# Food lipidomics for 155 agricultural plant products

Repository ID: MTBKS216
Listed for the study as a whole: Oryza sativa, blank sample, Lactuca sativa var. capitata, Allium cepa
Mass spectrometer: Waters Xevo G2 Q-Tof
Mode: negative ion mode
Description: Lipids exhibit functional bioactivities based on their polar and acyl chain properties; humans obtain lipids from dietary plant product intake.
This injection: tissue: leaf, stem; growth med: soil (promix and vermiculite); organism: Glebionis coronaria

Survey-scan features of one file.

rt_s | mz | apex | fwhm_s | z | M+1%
512 | 106.042 | 2.2e2 | 1 | - | -
512 | 938.538 | 1.9e2 | 2 | - | -
512 | 951.520 | 1.5e2 | 3 | - | -
513 | 181.939 | 1.4e2 | 2 | - | -
513 | 137.007 | 2.8e2 | 3 | - | -
513 | 769.425 | 3.4e2 | 1 | - | -
513 | 219.849 | 2.5e2 | 2 | - | -
513 | 123.055 | 1.9e2 | 3 | - | -
513 | 674.473 | 1.5e2 | 2 | - | -
513 | 696.457 | 5.9e2 | 5 | - | -
513 | 187.943 | 3.2e2 | 1 | - | -
513 | 734.440 | 3.1e2 | 2 | - | -
513 | 952.514 | 2.1e2 | 3 | - | -
514 | 670.450 | 2.1e2 | 1 | - | -
514 | 758.465 | 1.7e2 | 2 | - | -
514 | 937.540 | 2.8e2 | 4 | - | -
514 | 199.804 | 1.8e2 | 2 | - | -
515 | 672.469 | 5.4e2 | 7 | - | -
515 | 123.057 | 2.3e2 | 2 | - | -
515 | 162.840 | 1.7e2 | 2 | - | -
515 | 322.711 | 2.9e2 | 2 | - | -
515 | 791.417 | 2.5e2 | 2 | - | -
515 | 187.941 | 2.2e2 | 3 | - | -
515 | 106.038 | 2.0e2 | 4 | - | -
515 | 320.710 | 1.8e2 | 4 | - | -
515 | 121.039 | 1.5e2 | 2 | - | -
515 | 148.054 | 1.6e2 | 2 | - | -
515 | 221.845 | 1.4e2 | 3 | - | -
516 | 320.722 | 3.1e2 | 2 | - | -
516 | 485.282 | 1.8e2 | 4 | - | -
516 | 793.436 | 3.7e2 | 2 | - | -
516 | 219.849 | 2.4e2 | 2 | - | -
516 | 697.468 | 4.0e2 | 4 | - | -
516 | 691.437 | 3.5e2 | 2 | - | -
516 | 694.453 | 3.0e2 | 2 | - | -
517 | 106.042 | 2.7e2 | 1 | - | -
517 | 182.840 | 1.6e2 | 4 | - | -
518 | 769.433 | 2.2e2 | 3 | - | -
518 | 322.717 | 1.8e2 | 3 | - | -
518 | 670.456 | 1.4e2 | 2 | - | -
518 | 120.059 | 1.7e2 | 2 | - | -
518 | 139.005 | 1.7e2 | 2 | - | -
518 | 815.412 | 2.0e2 | 1 | - | -
518 | 134.038 | 1.8e2 | 3 | - | -
519 | 123.053 | 2.7e2 | 1 | - | -
519 | 691.425 | 5.6e2 | 1 | - | -
519 | 144.885 | 2.9e2 | 2 | - | -
519 | 132.056 | 2.2e2 | 3 | - | -
519 | 791.425 | 1.7e2 | 1 | - | -
520 | 322.713 | 2.3e2 | 3 | - | -
520 | 110.041 | 1.8e2 | 1 | - | -
520 | 142.887 | 1.7e2 | 3 | - | -
520 | 696.476 | 4.3e2 | 2 | - | -
520 | 699.506 | 1.7e2 | 2 | - | -
521 | 937.542 | 4.3e2 | 3 | - | -
521 | 756.439 | 2.0e2 | 2 | - | -
521 | 670.445 | 1.4e2 | 2 | - | -
521 | 697.475 | 3.7e2 | 3 | - | -
521 | 100.933 | 3.6e2 | 2 | - | -
521 | 134.032 | 1.6e2 | 2 | - | -
521 | 545.496 | 1.8e2 | 1 | - | -
521 | 793.436 | 1.5e2 | 2 | - | -
521 | 127.053 | 1.4e2 | 1 | - | -
521 | 137.006 | 2.7e2 | 2 | - | -
521 | 952.523 | 1.8e2 | 3 | - | -
521 | 758.465 | 1.8e2 | 2 | - | -
522 | 697.484 | 5.0e2 | 4 | - | -
522 | 694.453 | 3.2e2 | 3 | - | -
522 | 197.811 | 2.7e2 | 2 | - | -
522 | 100.934 | 4.3e2 | 3 | - | -
523 | 136.050 | 2.6e2 | 4 | - | -
523 | 106.043 | 2.0e2 | 3 | - | -
523 | 756.430 | 1.7e2 | 2 | - | -
523 | 101.935 | 1.5e2 | 3 | - | -
523 | 123.058 | 4.8e2 | 2 | - | -
523 | 741.465 | 1.9e2 | 4 | - | -
523 | 182.838 | 1.5e2 | 2 | - | -
524 | 691.431 | 3.4e2 | 2 | - | -
524 | 134.036 | 2.1e2 | 2 | - | -
524 | 124.054 | 2.6e2 | 2 | - | -
524 | 951.513 | 2.3e2 | 3 | - | -
524 | 694.454 | 3.8e2 | 2 | - | -
524 | 221.843 | 1.6e2 | 2 | - | -
525 | 669.451 | 6.1e2 | 2 | - | -
525 | 672.465 | 4.6e2 | 7 | - | -
525 | 142.884 | 2.7e2 | 3 | - | -
525 | 146.970 | 2.4e2 | 1 | - | -
525 | 187.940 | 1.9e2 | 4 | - | -
525 | 127.055 | 1.7e2 | 1 | - | -
525 | 286.760 | 1.4e2 | 1 | - | -
525 | 197.801 | 2.3e2 | 1 | - | -
525 | 120.058 | 1.6e2 | 2 | - | -
525 | 815.425 | 1.5e2 | 2 | - | -
525 | 106.040 | 3.0e2 | 2 | - | -
525 | 756.449 | 1.4e2 | 2 | - | -
526 | 100.935 | 3.5e2 | 2 | - | -
526 | 769.434 | 3.5e2 | 2 | - | -
526 | 123.055 | 2.3e2 | 3 | - | -
526 | 219.841 | 2.0e2 | 4 | - | -
527 | 195.810 | 2.0e2 | 3 | - | -
